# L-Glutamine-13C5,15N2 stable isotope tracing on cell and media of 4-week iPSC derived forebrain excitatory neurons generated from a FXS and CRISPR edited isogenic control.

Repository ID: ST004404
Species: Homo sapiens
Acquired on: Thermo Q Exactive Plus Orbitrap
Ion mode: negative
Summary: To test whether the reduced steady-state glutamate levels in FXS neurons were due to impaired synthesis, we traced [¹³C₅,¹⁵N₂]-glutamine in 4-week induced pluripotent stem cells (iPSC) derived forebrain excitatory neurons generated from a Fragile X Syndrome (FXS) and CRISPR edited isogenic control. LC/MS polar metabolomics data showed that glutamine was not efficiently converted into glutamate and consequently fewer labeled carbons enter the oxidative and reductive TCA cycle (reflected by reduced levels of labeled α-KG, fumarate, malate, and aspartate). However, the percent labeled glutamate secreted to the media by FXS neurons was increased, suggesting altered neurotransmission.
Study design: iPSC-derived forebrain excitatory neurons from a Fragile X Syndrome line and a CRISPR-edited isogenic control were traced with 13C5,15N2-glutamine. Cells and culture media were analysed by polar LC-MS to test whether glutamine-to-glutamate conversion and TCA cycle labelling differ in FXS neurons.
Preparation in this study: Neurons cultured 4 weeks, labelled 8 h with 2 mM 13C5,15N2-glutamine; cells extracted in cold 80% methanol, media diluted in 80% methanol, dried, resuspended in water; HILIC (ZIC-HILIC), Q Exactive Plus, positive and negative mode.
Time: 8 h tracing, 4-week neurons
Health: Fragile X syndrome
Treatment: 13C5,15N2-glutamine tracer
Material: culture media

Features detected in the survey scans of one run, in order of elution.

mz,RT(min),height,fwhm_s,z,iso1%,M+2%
204.089,6.11,1.2e5,38,-,-,-
497.173,6.12,1.0e5,6,-,-,-
191.019,6.19,8.3e5,17,-,-,-
151.025,6.19,1.3e5,23,-,-,-
122.966,6.23,1.0e5,41,-,-,-
228.932,6.24,1.2e5,36,-,-,-
152.995,6.26,2.9e5,23,-,-,-
131.035,6.26,2.9e5,19,-,-,-
197.012,6.26,1.9e5,20,-,-,-
76.969,6.28,7.7e5,23,-,-,-
121.087,6.31,3.6e5,19,-,-,-
255.133,6.31,2.1e5,13,1,11,-
290.037,6.31,1.1e5,16,-,-,-
117.068,6.36,1.7e5,16,-,-,-
154.946,6.38,6.6e5,36,-,-,-
129.091,6.38,3.2e5,67,-,-,-
162.959,6.38,2.5e5,39,-,-,-
173.957,6.38,2.1e5,67,-,-,-
174.954,6.38,1.3e5,67,-,-,-
83.024,6.40,7.5e5,7,-,-,-
121.028,6.40,5.3e5,68,-,-,-
152.001,6.40,1.3e5,35,-,-,-
133.065,6.40,1.1e5,98,-,-,-
187.097,6.43,2.3e5,13,-,-,-
90.970,6.43,9.7e4,85,-,-,-
254.016,6.48,1.2e5,46,-,-,-
105.018,6.50,2.6e5,27,-,-,-
145.051,6.52,5.8e5,6,-,-,-
131.035,6.52,2.7e5,4,-,-,-
114.018,6.52,1.4e5,12,-,-,-
317.099,6.55,3.0e5,10,1,13,-
119.072,6.60,2.7e5,17,-,-,-
76.969,6.62,7.1e5,6,-,-,-
265.148,6.62,1.5e5,78,-,-,-
83.024,6.64,7.7e5,7,-,-,-
132.056,6.64,6.8e5,6,-,-,-
145.051,6.64,4.6e5,6,-,-,-
121.051,6.64,2.6e5,6,-,-,-
131.035,6.64,2.4e5,4,-,-,-
118.040,6.64,2.4e5,6,-,-,-
399.097,6.64,2.0e5,13,1,21,-
130.040,6.64,1.9e5,6,-,-,-
133.051,6.64,1.9e5,6,-,-,-
159.067,6.64,1.9e5,6,-,-,-
147.067,6.64,1.6e5,6,-,-,-
107.024,6.64,1.5e5,4,-,-,-
186.078,6.64,1.5e5,4,-,-,-
162.066,6.64,1.4e5,6,-,-,-
186.086,6.67,7.5e5,16,-,-,-
232.925,6.67,2.9e5,63,-,-,-
163.039,6.67,1.8e5,16,-,-,-
140.985,6.67,1.6e5,61,-,-,-
119.049,6.67,9.9e4,19,-,-,-
405.105,6.67,2.5e5,16,1,21,-
391.155,6.67,1.8e5,16,1,27,-
265.045,6.69,2.2e5,14,-,-,-
389.143,6.69,1.8e5,14,1,15,-
242.041,6.72,2.7e5,23,-,-,-
149.045,6.74,8.2e5,26,1,7,-
74.023,6.74,2.7e5,35,-,-,-
308.013,6.74,1.3e5,25,-,-,-
91.029,6.76,6.8e5,9,-,-,-
145.051,6.76,5.8e5,6,-,-,-
92.024,6.76,3.4e5,6,-,-,-
134.035,6.76,2.8e5,6,-,-,-
122.035,6.76,2.6e5,14,-,-,-
131.035,6.76,2.4e5,6,-,-,-
107.024,6.76,1.4e5,6,-,-,-
186.078,6.76,1.2e5,13,-,-,-
108.019,6.76,1.1e5,6,-,-,-
93.008,6.76,1.1e5,6,-,-,-
177.078,6.76,1.0e5,6,-,-,-
103.998,6.81,9.8e4,88,-,-,-
253.087,6.84,3.5e5,12,-,-,-
96.976,6.84,2.2e5,115,-,-,-
360.131,6.84,2.3e5,12,1,16,-
122.975,6.86,4.4e5,13,-,-,-
100.984,6.91,1.5e5,88,-,-,-
344.103,6.94,1.2e5,11,1,15,4
366.109,6.96,3.8e5,14,-,-,-
95.979,6.96,2.9e5,167,-,-,-
242.052,6.96,1.9e5,9,-,-,-
219.087,6.96,1.2e5,10,-,-,-
113.023,6.98,4.4e5,22,1,8,-
71.012,6.98,3.2e5,17,-,-,-
323.079,7.03,4.1e5,17,1,14,5
123.901,7.03,1.2e5,14,-,-,-
161.045,7.05,4.7e5,25,1,7,-
257.819,7.05,1.7e5,3,-,-,-
322.083,7.05,1.0e5,17,-,-,-
196.074,7.05,1.0e5,13,-,-,-
270.946,7.06,1.8e5,9,1,4,88
255.822,7.06,1.2e5,4,-,-,-
109.040,7.08,5.7e5,16,-,-,-
91.029,7.08,3.1e5,19,-,-,-
145.051,7.08,2.8e5,7,-,-,-
131.035,7.08,1.2e5,6,-,-,-
164.038,7.10,7.1e5,22,-,-,-
197.807,7.10,5.6e5,13,-,-,-
125.023,7.10,1.0e5,27,-,-,-
171.831,7.10,1.0e5,12,-,-,-
195.810,7.13,3.9e5,13,-,-,-
173.008,7.13,3.7e5,17,-,-,-
199.804,7.13,3.1e5,10,-,-,-
142.998,7.13,3.1e5,22,-,-,-
323.038,7.13,2.9e5,7,1,9,-
111.008,7.13,2.3e5,16,-,-,-
169.833,7.13,2.2e5,14,-,-,-
167.836,7.13,1.7e5,9,-,-,-
208.985,7.13,1.7e5,19,-,-,-
294.179,7.13,1.1e5,95,-,-,-
328.169,7.15,1.8e5,10,1,15,-
226.012,7.15,1.7e5,13,-,-,-
164.835,7.15,1.7e5,13,-,-,-
174.828,7.15,9.6e4,9,-,-,-
260.998,7.17,5.6e5,6,1,7,106
163.024,7.17,4.4e5,10,-,-,-
170.832,7.17,4.1e5,12,-,-,-
282.034,7.17,3.9e5,8,-,-,-
369.121,7.17,3.1e5,9,1,14,3
168.835,7.17,2.7e5,12,-,-,-
252.884,7.17,2.5e5,7,-,-,-
254.882,7.17,2.2e5,9,-,-,-
318.011,7.17,1.9e5,7,-,-,-
167.020,7.17,1.6e5,7,-,-,-
103.002,7.17,1.4e5,10,-,-,-
184.822,7.17,1.2e5,10,-,-,-
362.957,7.17,1.0e5,7,1,24,69
319.007,7.18,6.6e5,8,1,12,31
361.008,7.18,5.8e5,6,1,15,6
360.011,7.18,1.4e5,6,-,-,-
332.860,7.18,9.6e4,7,-,-,-
136.876,7.20,5.4e5,13,-,-,-
325.095,7.20,2.6e5,7,-,-,-
182.824,7.20,2.4e5,10,-,-,-
172.829,7.20,2.2e5,12,-,-,-
191.056,7.20,1.9e5,12,-,-,-
180.826,7.20,1.1e5,10,-,-,-
141.030,7.20,1.1e5,10,-,-,-
316.981,7.20,1.6e5,7,1,6,-
138.874,7.22,5.3e5,13,-,-,-
239.004,7.22,4.5e5,7,-,-,-
209.934,7.22,4.1e5,9,-,-,-
165.837,7.22,3.6e5,14,-,-,-
311.045,7.22,3.3e5,6,1,11,30
293.055,7.22,2.9e5,8,1,13,48
211.931,7.22,1.6e5,9,-,-,-
140.872,7.22,1.6e5,13,-,-,-
136.862,7.22,1.3e5,17,-,-,-
238.007,7.22,1.2e5,7,-,-,-
168.831,7.22,1.1e5,16,-,-,-
116.003,7.22,9.7e4,12,-,-,-
253.087,7.23,6.9e5,10,1,11,5
371.009,7.23,1.5e5,10,1,12,-
379.083,7.23,1.2e5,22,1,28,-
312.909,7.25,7.3e5,14,-,-,-
172.957,7.25,5.8e5,22,-,-,-
276.932,7.25,4.2e5,16,-,-,-
314.906,7.25,3.1e5,14,-,-,-
206.071,7.25,2.5e5,14,-,-,-
362.027,7.25,2.3e5,10,-,-,-
110.975,7.25,2.1e5,12,-,-,-
329.923,7.25,1.7e5,13,-,-,-
389.020,7.25,1.3e5,12,1,20,-
249.024,7.25,1.3e5,11,-,-,-
406.903,7.25,1.2e5,12,1,24,9
326.092,7.25,1.0e5,10,1,8,-
110.925,7.25,9.8e4,17,-,-,-
287.912,7.25,2.8e5,19,1,13,43
311.912,7.25,2.3e5,13,-,-,-
80.964,7.27,6.9e5,27,-,-,-
330.919,7.27,6.7e5,14,1,24,47
364.889,7.27,4.1e5,17,1,20,40
310.902,7.27,4.0e5,17,-,-,-
371.137,7.27,3.4e5,10,1,17,-
233.924,7.27,3.3e5,19,-,-,-
169.097,7.27,3.3e5,19,-,-,-
336.899,7.27,2.9e5,13,1,29,14
289.070,7.27,2.8e5,11,1,16,29
267.035,7.27,2.5e5,12,-,-,-
234.921,7.27,2.0e5,19,-,-,-
418.113,7.27,1.7e5,17,-,-,-
174.946,7.27,1.7e5,17,-,-,-
132.945,7.27,1.5e5,17,-,-,-
441.001,7.27,1.5e5,10,1,32,10
475.111,7.27,1.3e5,7,1,15,-
370.141,7.27,9.7e4,9,-,-,-
190.892,7.27,9.6e4,9,-,-,-
83.024,7.29,5.9e5,17,-,-,-
220.048,7.29,4.8e5,17,1,20,-
78.958,7.29,3.3e5,17,-,-,-
237.091,7.29,2.5e5,20,-,-,-
313.909,7.29,2.0e5,14,-,-,-
306.077,7.29,1.7e5,18,1,10,-
275.936,7.29,1.2e5,14,-,-,-
270.798,7.29,1.1e5,12,-,-,-
190.072,7.29,9.8e4,16,-,-,-
252.942,7.32,2.7e5,16,-,-,-
197.957,7.32,2.6e5,17,-,-,-
219.051,7.32,1.9e5,17,-,-,-
